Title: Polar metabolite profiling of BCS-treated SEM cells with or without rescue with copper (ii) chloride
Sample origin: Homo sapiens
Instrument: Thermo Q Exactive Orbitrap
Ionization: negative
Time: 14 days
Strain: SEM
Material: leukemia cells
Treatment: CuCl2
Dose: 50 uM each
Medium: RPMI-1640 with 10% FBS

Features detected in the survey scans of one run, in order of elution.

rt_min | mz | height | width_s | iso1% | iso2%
7.10 | 81.002 | 2.8e5 | 4 | - | -
7.10 | 560.990 | 2.4e5 | 9 | - | -
7.10 | 242.024 | 2.2e5 | 6 | - | -
7.10 | 168.984 | 1.9e5 | 21 | - | -
7.10 | 103.040 | 1.8e5 | 7 | - | -
7.10 | 274.062 | 1.7e5 | 7 | - | -
7.10 | 302.057 | 1.7e5 | 6 | - | -
7.10 | 333.047 | 1.5e5 | 9 | - | -
7.10 | 419.084 | 1.2e5 | 4 | - | -
7.12 | 247.063 | 5.2e5 | 7 | - | -
7.13 | 203.037 | 1.9e6 | 7 | - | -
7.13 | 155.993 | 1.6e6 | 15 | - | -
7.13 | 117.019 | 1.5e6 | 10 | - | -
7.13 | 752.977 | 1.2e6 | 10 | 32 | 22
7.13 | 201.041 | 1.1e6 | 10 | - | -
7.13 | 231.032 | 1.1e6 | 7 | - | -
7.13 | 275.058 | 7.2e5 | 7 | - | -
7.13 | 525.008 | 6.6e5 | 6 | - | -
7.13 | 85.029 | 6.3e5 | 13 | - | -
7.13 | 73.029 | 6.3e5 | 12 | - | -
7.13 | 71.014 | 5.9e5 | 10 | - | -
7.13 | 368.982 | 5.8e5 | 6 | - | -
7.13 | 247.027 | 5.2e5 | 7 | - | -
7.13 | 291.053 | 4.8e5 | 7 | - | -
7.13 | 243.051 | 4.5e5 | 9 | - | -
7.13 | 221.067 | 4.1e5 | 12 | - | -
7.13 | 91.249 | 4.0e5 | 9 | - | -
7.13 | 153.991 | 3.6e5 | 9 | - | -
7.13 | 378.988 | 2.9e5 | 6 | - | -
7.13 | 116.035 | 2.8e5 | 13 | - | -
7.13 | 361.079 | 2.5e5 | 16 | - | -
7.13 | 152.035 | 2.4e5 | 9 | - | -
7.13 | 368.402 | 2.2e5 | 6 | - | -
7.13 | 233.067 | 2.0e5 | 8 | - | -
7.13 | 256.015 | 1.9e5 | 4 | - | -
7.13 | 361.627 | 1.9e5 | 6 | - | -
7.13 | 553.004 | 1.8e5 | 9 | - | -
7.13 | 361.058 | 1.7e5 | 6 | - | -
7.13 | 108.003 | 1.6e5 | 6 | - | -
7.13 | 407.084 | 1.5e5 | 5 | - | -
